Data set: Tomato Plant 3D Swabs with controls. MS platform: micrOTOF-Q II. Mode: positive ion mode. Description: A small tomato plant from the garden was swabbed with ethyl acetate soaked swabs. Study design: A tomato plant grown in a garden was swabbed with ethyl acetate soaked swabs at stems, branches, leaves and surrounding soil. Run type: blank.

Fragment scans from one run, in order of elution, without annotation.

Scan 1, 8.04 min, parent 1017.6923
peakList = [(257.215, 3556), (267.206, 1825), (275.236, 2391), (285.223, 4720), (296.282, 2449), (303.240, 7585), (321.253, 2791), (331.245, 3333), (342.302, 2025), (349.259, 10000), (350.261, 2307), (367.281, 2602), (388.320, 1931), (406.335, 2402), (613.604, 2049), (671.679, 2191), (673.646, 2496), (782.846, 1931), (786.809, 1907), (842.880, 2273), (955.052, 3262), (956.067, 3391), (958.026, 6298), (959.027, 4156), (960.035, 1848), (1014.088, 3002), (1015.106, 7665), (1016.106, 9411)]

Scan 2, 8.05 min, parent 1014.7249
peakList = [(257.220, 2477), (285.223, 2926), (303.238, 4814), (314.294, 2644), (321.256, 2311), (331.245, 2965), (342.299, 1964), (349.259, 10000), (367.278, 3555), (406.336, 2516), (446.344, 1951), (558.508, 1937), (613.592, 2439), (670.683, 2656), (673.644, 1976), (728.712, 2130), (730.725, 1925), (782.840, 4236), (785.820, 2234), (840.874, 1964), (842.890, 2887), (895.010, 2374), (953.044, 3555), (955.055, 4222), (956.059, 3608), (958.024, 4583), (959.041, 2504), (1013.085, 7840)]

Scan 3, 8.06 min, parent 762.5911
peakList = [(150.187, 1228), (216.222, 1047), (260.224, 2184), (262.247, 3574), (278.237, 902), (288.236, 1318), (290.326, 938), (306.246, 2690), (309.262, 867), (334.252, 831), (336.340, 902), (382.373, 1697), (418.420, 849), (419.387, 1228), (420.434, 885), (446.476, 902), (492.529, 1029), (494.531, 5396), (495.530, 1932), (538.541, 2274), (604.686, 2256), (606.696, 3448), (607.700, 1751), (650.711, 10000), (651.704, 3268), (652.725, 1281), (758.828, 813), (759.846, 1390)]

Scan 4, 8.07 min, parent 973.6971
peakList = [(241.173, 2972), (259.190, 3443), (261.210, 2595), (269.185, 4246), (287.207, 5331), (288.209, 2830), (305.224, 3396), (306.225, 2689), (315.208, 3302), (323.233, 2123), (333.230, 4859), (351.239, 6886), (363.063, 2642), (465.359, 2878), (577.515, 5191), (689.674, 7880), (690.672, 6038), (692.704, 2076), (700.795, 2076), (801.850, 8018), (802.851, 4719), (858.932, 1934), (861.901, 5897), (862.900, 2500), (914.020, 10000), (915.019, 5944), (971.077, 3396), (972.089, 7548)]

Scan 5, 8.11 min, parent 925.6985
peakList = [(219.193, 1877), (342.265, 1496), (480.364, 1701), (529.539, 1877), (532.490, 1642), (572.498, 1613), (585.612, 1496), (586.620, 1672), (590.516, 2053), (611.621, 2053), (613.641, 1554), (614.654, 1466), (642.651, 1730), (643.673, 10000), (644.686, 3958), (645.682, 1848), (646.614, 1848), (702.686, 4721), (703.685, 2492), (704.695, 3754), (705.684, 2375), (814.841, 3754), (815.849, 2844), (816.870, 3782), (817.859, 2668), (883.964, 1848), (922.004, 1613), (924.045, 2668)]

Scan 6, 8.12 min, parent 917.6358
peakList = [(241.176, 2169), (245.174, 2063), (247.191, 2314), (259.197, 3979), (269.181, 1520), (287.199, 7088), (293.281, 5129), (305.216, 8726), (306.221, 2564), (311.231, 3609), (333.218, 6398), (334.228, 1508), (351.237, 10000), (352.235, 4059), (391.428, 2234), (521.432, 1851), (631.649, 1534), (633.594, 4575), (745.762, 3914), (746.768, 3146), (747.766, 1600), (805.797, 2790), (857.924, 9954), (858.930, 4535), (859.931, 4641), (860.948, 1705), (915.015, 2974), (916.015, 1799)]

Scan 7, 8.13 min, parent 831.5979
peakList = [(150.186, 1161), (265.172, 701), (414.031, 374), (421.303, 873), (477.388, 1085), (495.400, 2092), (496.403, 672), (533.480, 1065), (549.604, 374), (552.483, 576), (589.558, 892), (607.569, 5299), (608.577, 1833), (609.580, 595), (645.641, 547), (659.685, 604), (663.655, 518), (664.645, 748), (685.708, 480), (719.735, 10000), (720.738, 4166), (721.743, 999), (751.293, 403), (773.872, 614), (775.825, 442), (828.922, 864), (829.377, 461), (829.924, 576)]

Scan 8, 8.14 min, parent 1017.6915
peakList = [(257.210, 2153), (267.204, 1298), (285.216, 4802), (296.272, 1342), (303.234, 4492), (313.223, 1888), (314.291, 2003), (321.248, 1677), (331.238, 5005), (342.295, 1306), (349.256, 10000), (350.262, 2207), (367.274, 3442), (388.313, 1473), (406.335, 1544), (671.682, 2003), (782.838, 1853), (783.841, 1483), (842.886, 1809), (845.854, 1809), (898.965, 1385), (955.041, 2515), (956.052, 2162), (958.010, 5181), (959.019, 2673), (1014.090, 1703), (1015.095, 5073), (1016.095, 5845)]

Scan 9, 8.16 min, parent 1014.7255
peakList = [(257.213, 3434), (275.232, 1995), (285.221, 5518), (296.269, 2819), (303.234, 4947), (314.291, 5218), (321.250, 3195), (324.284, 2894), (331.240, 3854), (349.257, 10000), (350.261, 2040), (367.273, 2804), (388.315, 3809), (406.337, 2924), (446.344, 2235), (558.512, 2549), (670.672, 4425), (730.715, 2235), (782.838, 4681), (842.885, 1799), (843.887, 1935), (845.844, 3075), (955.041, 6540), (956.050, 4576), (957.054, 2130), (958.008, 3270), (959.017, 2504), (1013.073, 6345)]

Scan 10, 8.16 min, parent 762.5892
peakList = [(260.220, 2578), (262.245, 2458), (288.227, 3407), (306.249, 4986), (318.315, 1703), (320.313, 1752), (326.299, 1532), (336.338, 2821), (344.320, 1897), (362.324, 2043), (372.335, 2335), (380.356, 2604), (382.365, 3260), (418.402, 2627), (426.362, 3940), (436.429, 1654), (492.503, 3381), (494.521, 2141), (495.537, 1727), (520.504, 1848), (530.571, 1605), (538.534, 5864), (604.669, 1508), (605.684, 1630), (650.698, 10000), (651.704, 3600), (759.848, 2141), (760.869, 1678)]

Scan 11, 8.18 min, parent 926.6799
peakList = [(272.268, 2731), (316.268, 3253), (480.350, 2571), (514.463, 3935), (516.418, 3052), (532.480, 6185), (572.486, 3654), (573.495, 2852), (575.640, 3454), (576.644, 3213), (590.513, 5302), (598.621, 2491), (613.622, 3494), (642.635, 2771), (643.669, 8636), (644.648, 8555), (645.654, 2691), (646.589, 3213), (702.671, 10000), (704.686, 3414), (756.815, 4417), (757.831, 3253), (814.844, 9400), (815.839, 6265), (816.854, 9839), (868.982, 8234), (869.982, 8074), (924.027, 3173)]

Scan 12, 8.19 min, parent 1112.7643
peakList = [(306.301, 4543), (324.317, 2037), (334.306, 5995), (352.322, 7763), (362.309, 2237), (370.334, 4723), (380.326, 5215), (398.343, 4766), (399.347, 2684), (408.326, 2485), (416.355, 2640), (426.350, 2886), (444.363, 10000), (445.365, 2327), (486.459, 2865), (708.703, 3916), (768.754, 2596), (820.867, 2977), (821.875, 2930), (828.795, 2193), (880.908, 3044), (881.937, 2977), (934.050, 2171), (940.954, 2462), (993.084, 3893), (994.081, 2058), (1053.127, 6603), (1054.125, 6668)]

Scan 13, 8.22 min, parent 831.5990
peakList = [(150.181, 1035), (151.182, 322), (421.301, 464), (439.330, 299), (477.375, 864), (495.396, 1936), (496.405, 455), (533.473, 575), (534.473, 694), (551.474, 428), (589.550, 1053), (590.553, 487), (607.564, 4889), (608.572, 2042), (609.564, 575), (645.631, 520), (646.639, 464), (663.653, 731), (664.658, 474), (719.734, 10000), (720.737, 4405), (721.744, 1081), (722.753, 359), (773.876, 267), (775.816, 561), (776.818, 326), (828.935, 382), (829.923, 423)]

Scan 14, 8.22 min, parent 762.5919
peakList = [(242.211, 946), (260.221, 1334), (262.242, 1397), (280.259, 1071), (288.235, 2311), (306.246, 2899), (307.247, 1377), (336.340, 1765), (362.326, 2280), (380.347, 2205), (382.361, 2249), (418.408, 1985), (426.367, 1586), (427.368, 1092), (448.505, 1355), (464.425, 1365), (492.504, 1712), (494.527, 3173), (495.537, 946), (520.508, 935), (538.534, 3225), (539.538, 1670), (604.673, 1377), (606.689, 1923), (650.700, 10000), (651.701, 4622), (759.857, 1502), (760.857, 1124)]

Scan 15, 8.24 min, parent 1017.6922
peakList = [(212.197, 1625), (268.264, 1279), (285.214, 3330), (296.271, 1787), (303.235, 3918), (304.238, 1432), (314.285, 1472), (321.252, 1238), (331.239, 3481), (342.297, 1705), (349.258, 10000), (350.261, 2041), (367.273, 2742), (388.311, 1543), (406.339, 1858), (558.501, 1472), (670.670, 1594), (782.839, 1543), (783.837, 1493), (842.889, 1553), (843.883, 1310), (955.039, 2375), (956.047, 1716), (957.054, 1157), (958.018, 2223), (959.034, 1157), (1015.098, 4153), (1016.093, 6802)]

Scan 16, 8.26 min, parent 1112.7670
peakList = [(306.300, 3323), (324.311, 3494), (334.299, 4829), (352.323, 7442), (353.324, 4517), (362.305, 3379), (370.336, 5396), (380.324, 8575), (381.325, 3096), (398.345, 7212), (399.341, 2954), (408.329, 2981), (416.361, 4175), (426.345, 8692), (444.364, 10000), (462.373, 4573), (708.697, 3152), (768.742, 2981), (820.865, 4544), (821.886, 3181), (880.925, 7415), (881.916, 3606), (934.022, 3435), (940.951, 3977), (941.972, 2869), (993.081, 5567), (1053.111, 9685), (1054.124, 7329)]

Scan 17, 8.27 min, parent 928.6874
peakList = [(259.195, 922), (277.211, 1357), (305.215, 1545), (316.264, 955), (323.234, 2294), (362.292, 998), (420.316, 1066), (514.456, 1135), (532.490, 1953), (535.453, 836), (590.522, 827), (644.647, 3658), (645.655, 1083), (647.611, 1570), (702.677, 2133), (703.675, 1323), (704.682, 938), (756.814, 2678), (757.821, 922), (759.779, 1953), (814.840, 2831), (815.850, 1484), (816.855, 2406), (817.851, 819), (868.986, 2218), (869.984, 2072), (871.938, 2415), (927.013, 10000)]

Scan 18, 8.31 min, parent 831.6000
peakList = [(150.183, 793), (267.184, 974), (285.201, 519), (391.424, 433), (421.290, 674), (422.304, 519), (477.380, 974), (495.393, 1265), (496.400, 732), (533.459, 1107), (534.465, 422), (551.480, 692), (589.550, 753), (590.550, 750), (607.562, 5974), (608.567, 1756), (609.576, 577), (645.621, 692), (663.642, 1027), (664.647, 487), (719.729, 10000), (720.730, 5024), (721.737, 1244), (771.852, 429), (773.868, 732), (775.821, 613), (776.808, 526), (829.921, 447)]

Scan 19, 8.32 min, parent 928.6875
peakList = [(259.191, 3201), (277.209, 3023), (287.192, 1689), (305.212, 5080), (323.228, 6734), (362.291, 1520), (475.399, 1261), (501.498, 1565), (516.399, 1413), (532.476, 1869), (535.435, 1556), (644.646, 2549), (645.652, 1431), (647.608, 2754), (702.664, 1511), (756.813, 3005), (757.813, 1583), (759.771, 4059), (760.775, 1887), (814.839, 2378), (815.838, 1529), (816.846, 1931), (819.827, 1485), (868.979, 3631), (869.979, 2487), (871.940, 5677), (872.943, 2289), (927.004, 10000)]

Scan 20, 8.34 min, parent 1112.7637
peakList = [(324.311, 3654), (334.304, 5656), (352.319, 10000), (362.312, 3732), (370.337, 3078), (380.325, 5656), (381.324, 2847), (398.340, 8658), (399.344, 5039), (408.336, 3540), (416.350, 3770), (426.347, 6040), (444.358, 9542), (445.364, 4922), (462.367, 3501), (768.779, 2616), (820.869, 3386), (821.886, 3078), (880.914, 5194), (881.894, 3770), (933.030, 2539), (940.962, 4655), (941.957, 2655), (993.062, 5116), (994.068, 3386), (1053.111, 8619), (1054.143, 3962), (1055.143, 3386)]

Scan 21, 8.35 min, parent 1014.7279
peakList = [(257.208, 1488), (285.217, 1708), (303.243, 2189), (313.219, 2692), (314.291, 2867), (324.282, 1816), (331.240, 3109), (342.296, 3284), (349.257, 10000), (350.264, 1970), (388.318, 3698), (406.333, 2211), (486.464, 1642), (558.501, 2736), (614.596, 1664), (670.683, 2430), (728.701, 2145), (729.733, 2408), (782.834, 4290), (783.836, 1730), (840.857, 1532), (842.876, 2145), (953.025, 2255), (955.039, 5735), (956.042, 2255), (957.056, 1532), (959.034, 1510), (1013.077, 4290)]

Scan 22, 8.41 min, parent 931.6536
peakList = [(259.187, 3625), (270.241, 1444), (277.202, 2842), (287.189, 2368), (305.210, 7913), (306.213, 1427), (323.227, 10000), (324.226, 1533), (362.290, 1902), (475.393, 1461), (501.491, 1611), (532.473, 1662), (535.437, 1685), (587.560, 1723), (644.632, 1499), (645.631, 1404), (647.605, 1969), (699.720, 1757), (756.795, 2183), (757.801, 1685), (759.762, 4073), (819.809, 1332), (868.963, 3575), (869.975, 1953), (871.933, 6100), (872.935, 4136), (929.004, 6548), (930.012, 6312)]

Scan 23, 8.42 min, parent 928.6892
peakList = [(259.187, 4111), (277.205, 2327), (287.193, 4012), (305.211, 6930), (306.212, 1337), (316.264, 1329), (323.225, 10000), (362.288, 2916), (475.391, 1480), (501.494, 2096), (532.471, 3541), (587.558, 4103), (644.639, 4156), (645.639, 2907), (647.606, 2140), (699.722, 2479), (756.797, 5288), (757.807, 1819), (758.796, 1364), (759.769, 3103), (814.844, 1356), (816.838, 1748), (819.818, 1998), (868.969, 5877), (869.968, 3327), (871.934, 7420), (872.936, 2792), (926.995, 6778)]

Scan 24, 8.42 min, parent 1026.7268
peakList = [(280.270, 2106), (308.271, 3686), (326.296, 4514), (344.307, 2617), (354.293, 5566), (372.311, 5138), (373.312, 1914), (382.298, 2520), (390.325, 2186), (400.319, 6382), (418.328, 7102), (419.337, 2712), (458.344, 1818), (570.505, 3335), (682.671, 6862), (683.677, 3892), (742.723, 1675), (794.835, 5822), (795.831, 3078), (854.872, 3622), (855.887, 2505), (907.000, 2680), (908.000, 2968), (914.922, 1436), (915.911, 1611), (967.032, 10000), (968.040, 4548), (969.047, 1738)]

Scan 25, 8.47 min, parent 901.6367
peakList = [(317.302, 912), (335.301, 1007), (746.852, 887), (799.224, 648), (803.898, 1055), (831.886, 10000), (832.603, 983), (832.885, 4125), (833.901, 2590), (835.944, 719), (898.005, 3717), (899.018, 3309), (899.962, 6881), (901.634, 1632)]

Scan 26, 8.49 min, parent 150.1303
peakList = [(120.103, 408), (134.120, 1397), (135.128, 10000), (136.130, 1149)]

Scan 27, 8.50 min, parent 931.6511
peakList = [(241.128, 969), (259.143, 3561), (270.194, 1010), (277.157, 2912), (287.142, 2513), (305.156, 5384), (306.160, 1102), (323.167, 10000), (324.174, 1117), (362.223, 1276), (475.306, 1971), (587.457, 2649), (644.521, 1273), (647.483, 1191), (699.600, 2213), (700.607, 1351), (756.668, 1177), (757.672, 1058), (759.629, 2513), (760.636, 1247), (811.750, 1216), (819.660, 1216), (868.804, 1415), (869.812, 1506), (871.777, 5319), (872.779, 3157), (928.840, 3265), (929.844, 2959)]

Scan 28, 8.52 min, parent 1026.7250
peakList = [(280.214, 2157), (298.231, 2132), (308.222, 2641), (326.231, 7002), (336.220, 3280), (354.229, 5046), (372.239, 5484), (382.230, 2771), (400.240, 5212), (401.246, 1919), (418.256, 10000), (419.260, 2463), (458.254, 2322), (570.397, 7235), (571.398, 2262), (630.430, 1599), (682.547, 7866), (683.550, 2500), (794.688, 7192), (795.696, 3259), (796.698, 2157), (854.715, 4396), (855.736, 2262), (906.824, 3731), (907.838, 1694), (966.867, 7039), (967.874, 4893), (968.876, 1611)]

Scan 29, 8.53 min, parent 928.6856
peakList = [(213.129, 1006), (259.143, 3477), (261.163, 1006), (277.155, 3638), (287.144, 3152), (288.208, 1139), (305.156, 4438), (316.214, 1124), (323.169, 10000), (324.177, 1060), (362.225, 2125), (475.309, 1389), (532.382, 1610), (587.456, 2111), (644.528, 2195), (645.527, 1797), (647.489, 1080), (699.602, 3372), (756.663, 3245), (757.673, 1331), (759.633, 2656), (811.742, 1561), (819.661, 1384), (868.815, 2861), (869.812, 2023), (871.775, 6592), (872.781, 2195), (926.829, 1639)]

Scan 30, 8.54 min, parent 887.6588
peakList = [(151.153, 1312), (158.988, 916), (333.260, 1125), (421.203, 1041), (439.234, 1021), (440.235, 562), (517.417, 625), (533.360, 583), (551.382, 2438), (552.379, 1166), (571.507, 646), (577.487, 646), (589.433, 1645), (615.521, 604), (645.500, 1312), (663.521, 4832), (664.525, 2875), (665.510, 791), (713.608, 812), (719.607, 1125), (775.662, 10000), (776.673, 4207), (777.681, 1916), (822.373, 625), (831.754, 646), (883.847, 604), (884.878, 958), (885.809, 1500)]

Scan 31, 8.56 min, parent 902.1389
peakList = [(150.163, 957), (151.166, 926), (152.142, 1173), (338.160, 802), (362.994, 1512), (431.003, 1821), (490.982, 895), (566.994, 1173), (746.692, 1204), (831.736, 10000), (832.737, 4415), (833.750, 6608), (834.746, 2747), (835.773, 1296), (872.770, 1296), (896.318, 1204), (897.845, 1111), (899.803, 5000), (900.101, 6702), (900.443, 2994)]

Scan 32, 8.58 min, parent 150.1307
peakList = [(120.082, 318), (134.097, 1236), (135.105, 7290), (136.108, 845), (150.129, 10000)]

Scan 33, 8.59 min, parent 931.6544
peakList = [(213.095, 776), (259.103, 2542), (277.109, 2279), (287.092, 1759), (305.105, 3318), (306.108, 854), (323.112, 8164), (362.159, 1418), (475.228, 854), (476.232, 776), (587.356, 1771), (647.383, 1143), (699.481, 1714), (700.484, 1002), (756.540, 1438), (757.547, 770), (759.503, 2297), (760.496, 1066), (811.602, 1379), (812.614, 764), (868.663, 1059), (869.656, 1143), (871.629, 4006), (872.636, 1907), (873.632, 988), (928.681, 3357), (929.685, 3306), (931.647, 10000)]

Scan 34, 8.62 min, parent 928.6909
peakList = [(241.088, 1521), (259.097, 2927), (270.154, 1705), (277.111, 2120), (287.095, 3962), (305.108, 4446), (316.150, 1958), (323.115, 4517), (360.139, 2327), (362.164, 1521), (475.227, 1451), (490.293, 1313), (532.282, 1913), (587.355, 4839), (644.410, 2881), (645.417, 1428), (699.469, 2443), (756.540, 1820), (757.533, 1797), (811.595, 1589), (814.525, 1544), (819.521, 2120), (868.659, 3708), (869.663, 2559), (871.626, 6450), (872.640, 1774), (926.670, 2281), (928.680, 10000)]

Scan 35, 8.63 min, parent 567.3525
peakList = [(158.963, 2759), (226.949, 3984), (227.955, 651), (565.424, 10000), (567.349, 8262)]

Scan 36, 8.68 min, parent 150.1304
peakList = [(120.081, 226), (134.098, 907), (135.105, 5913), (136.108, 750), (150.129, 10000)]

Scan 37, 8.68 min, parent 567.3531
peakList = [(565.430, 4607), (567.347, 10000)]

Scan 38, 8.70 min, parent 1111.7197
peakList = [(565.424, 3694), (566.433, 807), (567.351, 10000), (568.350, 2705), (569.352, 1484), (570.346, 990), (571.374, 385), (572.722, 266), (700.629, 312), (824.361, 312)]

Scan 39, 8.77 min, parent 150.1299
peakList = [(120.085, 282), (122.096, 159), (134.098, 1186), (135.105, 7529), (136.107, 850), (150.130, 10000)]

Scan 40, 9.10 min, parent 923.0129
peakList = [(299.927, 2500), (321.932, 3356), (342.919, 4406), (433.945, 2170), (451.935, 2830), (453.949, 2105), (563.956, 1645), (565.965, 2566), (657.969, 2566), (677.978, 5262), (753.921, 3684), (790.000, 10000), (923.016, 7436)]

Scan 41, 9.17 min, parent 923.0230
peakList = [(229.926, 1989), (321.933, 3093), (339.946, 1602), (453.955, 2320), (675.973, 2596), (677.988, 4033), (678.984, 1546), (737.923, 2374), (764.619, 2927), (789.985, 10000), (923.016, 7956)]

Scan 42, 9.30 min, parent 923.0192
peakList = [(321.936, 4731), (433.953, 6355), (451.947, 3513), (543.977, 3379), (545.941, 3785), (658.018, 7570), (677.980, 10000), (678.986, 6081), (687.324, 5406), (789.997, 8785)]

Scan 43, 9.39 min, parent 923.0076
peakList = [(247.946, 2580), (250.900, 2419), (319.930, 2580), (342.919, 2178), (451.957, 3225), (545.969, 4112), (565.958, 3225), (566.951, 2419), (655.970, 4112), (677.986, 10000), (689.247, 3308), (723.724, 3064), (744.014, 3225), (789.993, 8870), (790.995, 2902), (808.012, 2661), (923.017, 9435)]

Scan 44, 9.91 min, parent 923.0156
peakList = [(247.928, 2347), (321.929, 3131), (453.949, 4347), (545.963, 2782), (565.975, 4174), (676.058, 2782), (677.981, 5391), (678.951, 2347), (789.990, 10000), (790.982, 4694), (923.011, 9912)]
